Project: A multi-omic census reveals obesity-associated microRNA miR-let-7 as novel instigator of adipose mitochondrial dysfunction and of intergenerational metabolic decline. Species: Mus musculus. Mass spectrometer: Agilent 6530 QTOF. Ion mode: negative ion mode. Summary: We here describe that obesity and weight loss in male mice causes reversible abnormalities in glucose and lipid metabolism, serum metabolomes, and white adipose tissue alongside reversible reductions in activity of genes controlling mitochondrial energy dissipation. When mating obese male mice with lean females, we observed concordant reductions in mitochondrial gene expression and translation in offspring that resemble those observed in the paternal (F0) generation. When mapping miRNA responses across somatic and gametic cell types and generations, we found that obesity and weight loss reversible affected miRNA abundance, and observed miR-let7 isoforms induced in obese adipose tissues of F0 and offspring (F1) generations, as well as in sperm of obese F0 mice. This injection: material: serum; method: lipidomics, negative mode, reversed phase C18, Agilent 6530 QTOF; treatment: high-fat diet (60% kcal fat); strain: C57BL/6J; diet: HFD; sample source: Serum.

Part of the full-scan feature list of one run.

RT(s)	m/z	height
661	553.028	1.3e3
661	203.103	1.1e3
661	580.395	1.6e3
661	227.202	1.3e3
661	949.009	1.3e3
661	620.026	1.1e3
662	130.946	1.4e3
662	948.901	1.3e3
662	225.997	1.3e3
662	732.987	1.2e3
663	100.999	2.2e3
663	472.007	1.6e3
663	139.008	1.4e3
663	511.022	1.3e3
663	308.001	1.1e3
663	155.002	2.9e3
663	101.019	1.8e3
663	285.021	1.2e3
664	520.970	2.1e3
664	990.970	1.2e3
664	155.028	1.9e3
665	489.282	1.6e3
665	553.034	1.5e3
665	529.012	1.4e3
665	930.979	1.1e3
666	303.001	1.2e3
666	449.002	2.0e3
666	219.008	1.6e3
667	447.028	2.5e3
667	581.035	1.6e3
667	381.228	1.5e3
667	181.071	1.5e3
667	465.018	1.2e3
667	377.094	1.1e3
667	238.999	1.8e3
668	311.172	2.9e3
668	159.079	2.5e3
668	499.036	1.7e3
668	397.227	1.7e3
668	663.030	1.3e3
668	363.139	1.1e3
668	1054.942	1.1e3
669	373.198	1.5e3
669	469.272	1.2e3
669	160.061	1.1e3
669	256.237	2.9e3
669	227.202	2.1e3
669	423.141	1.8e3
669	356.967	1.5e3
670	441.256	1.4e3
670	387.203	2.6e3
670	240.979	1.9e3
670	340.125	1.6e3
670	301.010	1.6e3
670	261.140	1.3e3
670	474.403	1.3e3
670	335.219	1.3e3
670	297.251	1.2e3
670	381.372	1.1e3
671	253.032	2.3e3
671	240.097	2.1e3
671	269.245	1.8e3
671	284.268	1.8e3
671	352.214	1.7e3
671	523.005	1.5e3
671	949.006	1.4e3
671	378.100	1.3e3
671	367.013	1.2e3
671	261.136	1.4e3
671	401.135	1.3e3
671	383.018	1.2e3
672	376.102	3.0e3
672	282.252	2.6e3
672	520.964	2.2e3
672	225.025	1.7e3
672	478.989	1.5e3
672	297.151	1.5e3
672	359.187	1.5e3
672	365.265	1.3e3
672	454.118	1.1e3
672	337.232	2.6e3
672	403.120	1.7e3
672	373.204	1.4e3
672	465.014	1.3e3
672	663.019	1.3e3
672	306.218	1.2e3
672	978.975	1.1e3
673	363.251	2.3e3
673	341.111	2.1e3
673	469.209	1.9e3
673	241.217	1.8e3
673	560.992	1.6e3
673	297.082	1.5e3
673	202.034	1.3e3
673	489.286	1.4e3
673	687.004	1.3e3
673	553.028	1.3e3
674	155.007	3.0e3
674	358.996	2.0e3
674	269.247	1.8e3
674	308.002	1.2e3
674	379.094	1.1e3
675	325.184	2.5e3
675	179.058	1.8e3
675	382.135	1.3e3
675	274.964	1.2e3
675	292.203	1.1e3
675	311.169	3.1e3
675	203.031	2.1e3
675	635.031	1.3e3
675	142.120	1.2e3
675	138.027	1.1e3
676	100.999	2.1e3
676	389.030	1.9e3
676	294.182	1.5e3
676	321.216	1.1e3
676	909.007	1.1e3
676	209.005	2.2e3
677	339.200	1.6e3
677	415.309	1.4e3
677	203.104	1.1e3
677	978.978	1.1e3
677	395.389	1.1e3
677	353.205	2.6e3
677	319.231	2.5e3
677	367.358	1.8e3
677	375.179	1.7e3
677	365.266	1.3e3
677	419.238	1.2e3
677	650.993	1.1e3
677	161.046	1.1e3
677	297.245	1.1e3
677	373.205	1.1e3
678	240.980	1.7e3
678	225.999	1.3e3
678	469.279	1.2e3
678	156.029	1.1e3
678	421.158	2.7e3
678	469.203	1.7e3
678	403.120	1.6e3
678	170.009	1.2e3
678	396.988	1.1e3
678	292.198	1.1e3
679	613.006	2.5e3
679	551.216	1.4e3
679	622.004	1.1e3
679	419.244	1.1e3
679	387.204	2.6e3
679	581.393	1.3e3
680	423.141	1.6e3
680	192.960	1.4e3
680	745.013	1.2e3
680	169.062	1.2e3
680	128.035	1.2e3
680	528.449	1.2e3
680	717.030	1.2e3
680	274.964	1.1e3
680	440.993	1.7e3
680	171.100	1.2e3
680	793.011	1.2e3
680	932.973	1.1e3
681	233.030	1.2e3
681	139.006	1.6e3
681	219.006	1.5e3
681	514.325	1.2e3
682	301.008	1.2e3
682	365.265	1.1e3
682	814.990	1.1e3
682	159.080	2.5e3
682	297.086	1.4e3
682	415.307	1.3e3
683	364.977	2.2e3
683	352.213	1.6e3
683	389.033	1.7e3
683	221.000	1.7e3
684	282.976	1.6e3
684	449.012	1.5e3
684	146.971	1.3e3
685	472.005	1.4e3
685	635.026	1.3e3
685	174.003	1.3e3
685	777.011	1.6e3
685	990.992	1.1e3
686	288.014	2.7e3
686	253.032	2.2e3
686	711.015	1.1e3
686	195.087	1.1e3
686	171.138	1.1e3
686	198.976	1.9e3
686	440.999	1.8e3
686	423.134	1.5e3
686	155.077	1.2e3
687	766.982	1.5e3
687	356.965	1.4e3
687	182.989	1.2e3
687	855.000	1.4e3
687	769.001	1.2e3
688	340.127	1.1e3
688	465.012	1.1e3
688	382.134	1.3e3
688	146.975	1.2e3
689	297.086	1.5e3
689	547.019	1.3e3
689	261.134	1.1e3
689	447.026	2.7e3
689	449.002	2.0e3
689	225.996	1.6e3
689	397.226	1.3e3
689	551.216	1.3e3
689	373.205	1.1e3
690	375.179	1.8e3
690	895.012	1.2e3
690	821.006	1.1e3
690	198.978	2.1e3
690	396.985	1.1e3
691	159.077	2.6e3
691	301.013	1.5e3
691	240.099	2.1e3
691	225.023	1.9e3
691	282.253	1.8e3
692	560.992	1.6e3
692	139.008	1.3e3
692	745.020	1.3e3
692	303.003	1.1e3
692	529.023	1.6e3
692	813.013	1.3e3
692	151.000	1.1e3
693	356.968	1.7e3
693	321.210	1.1e3
693	276.997	2.1e3
693	611.015	1.3e3
694	198.975	1.5e3
694	520.906	1.2e3
694	297.084	1.6e3
694	717.028	1.5e3
695	307.027	1.9e3
695	101.018	1.7e3
695	221.003	1.4e3
695	636.014	1.2e3
695	192.960	1.2e3
695	181.067	1.2e3
695	139.009	1.4e3
695	301.007	1.3e3
696	724.997	1.6e3
696	522.997	1.5e3
696	551.220	1.3e3
696	271.088	1.2e3
696	447.025	2.8e3
696	297.243	1.1e3
697	958.969	1.1e3
697	726.973	1.1e3
697	465.016	1.5e3
697	423.140	1.4e3
697	441.255	1.1e3
698	113.072	2.4e3
698	282.975	1.7e3
698	274.964	1.3e3
698	888.999	1.3e3
698	449.004	1.7e3
698	635.030	1.4e3
698	629.017	1.4e3
698	202.034	1.2e3
698	937.002	1.1e3
699	100.999	2.2e3
699	469.205	2.0e3
699	611.015	1.5e3
699	930.983	1.1e3
699	261.138	1.1e3
700	356.967	1.6e3
700	732.994	1.5e3
700	383.012	1.3e3
700	181.070	1.2e3
700	1030.984	1.1e3
700	850.996	1.1e3
700	308.003	1.6e3
700	202.031	1.3e3
700	827.007	1.3e3
702	219.009	1.3e3
702	489.283	1.2e3
702	401.133	1.2e3
702	239.003	1.2e3
702	471.032	1.8e3
702	449.010	1.7e3
702	482.151	1.6e3
702	142.119	1.4e3
702	469.272	1.1e3
703	629.023	1.2e3
703	373.200	1.2e3
703	226.981	1.1e3
703	101.003	2.3e3
704	159.077	2.5e3
704	766.984	1.6e3
704	271.086	1.2e3
704	241.096	1.1e3
704	203.103	1.1e3
704	422.131	3.0e3
704	693.013	1.5e3
704	382.131	1.3e3
704	908.998	1.2e3
705	859.010	1.2e3
705	155.029	2.0e3
705	636.010	1.3e3
705	197.964	1.2e3
705	514.323	1.1e3
706	113.073	2.8e3
706	447.022	2.7e3
706	181.065	1.5e3
706	663.026	1.4e3
706	233.031	1.3e3
707	469.197	1.9e3
707	301.009	1.6e3
707	769.003	1.2e3
707	276.993	2.6e3
707	656.888	1.7e3
707	1062.005	1.4e3
707	182.992	1.2e3
708	605.003	1.8e3
708	170.008	1.2e3
708	274.964	1.1e3
708	294.181	1.2e3
708	192.961	1.1e3
709	489.295	1.1e3
709	551.221	1.5e3
709	423.126	1.4e3
709	239.001	1.4e3
709	146.973	1.2e3
709	947.016	1.1e3
709	100.999	2.2e3
709	217.122	2.2e3
709	101.017	1.8e3
709	340.124	1.4e3
710	520.907	1.9e3
710	155.029	1.9e3
710	611.018	1.4e3
710	271.086	1.2e3
710	547.019	1.2e3
711	693.002	1.4e3
711	212.100	1.2e3
712	711.017	1.2e3
712	520.968	2.1e3
712	745.012	1.2e3
712	352.209	1.1e3
713	240.980	1.9e3
713	376.102	1.5e3
713	745.025	1.4e3
713	297.086	1.4e3
713	895.009	1.2e3
713	195.088	1.2e3
713	915.010	1.5e3
713	403.117	1.1e3
713	397.227	1.1e3
714	447.027	3.1e3
714	261.137	1.2e3
714	692.000	1.1e3
714	274.964	1.1e3
714	225.024	2.1e3
715	390.003	2.2e3
715	303.004	1.2e3
715	253.034	2.2e3
715	704.008	1.4e3
715	456.023	1.1e3
716	146.975	1.3e3
716	642.995	1.9e3
716	219.010	1.4e3
717	197.964	1.3e3
717	717.034	1.7e3
717	174.003	1.7e3
717	663.034	1.5e3
717	356.965	1.4e3
717	1018.999	1.3e3
717	337.230	1.2e3
718	365.030	3.0e3
718	240.100	1.7e3
718	793.005	1.2e3
718	827.012	1.1e3
719	364.979	2.9e3
719	209.005	2.2e3
719	283.030	3.2e3
719	520.907	1.8e3
719	792.861	1.6e3
719	179.060	1.6e3
719	990.988	1.3e3
720	523.002	2.2e3
720	611.004	1.6e3
720	282.251	1.3e3
720	142.114	1.2e3
720	325.187	1.1e3
720	374.025	1.1e3
720	181.072	1.1e3
721	423.130	1.4e3
721	487.308	1.4e3
721	633.230	1.1e3
721	198.043	1.1e3
721	401.134	1.2e3
722	529.016	1.9e3
722	128.036	1.1e3
722	745.024	1.3e3
722	657.016	1.2e3
723	717.028	1.4e3
723	930.986	1.2e3
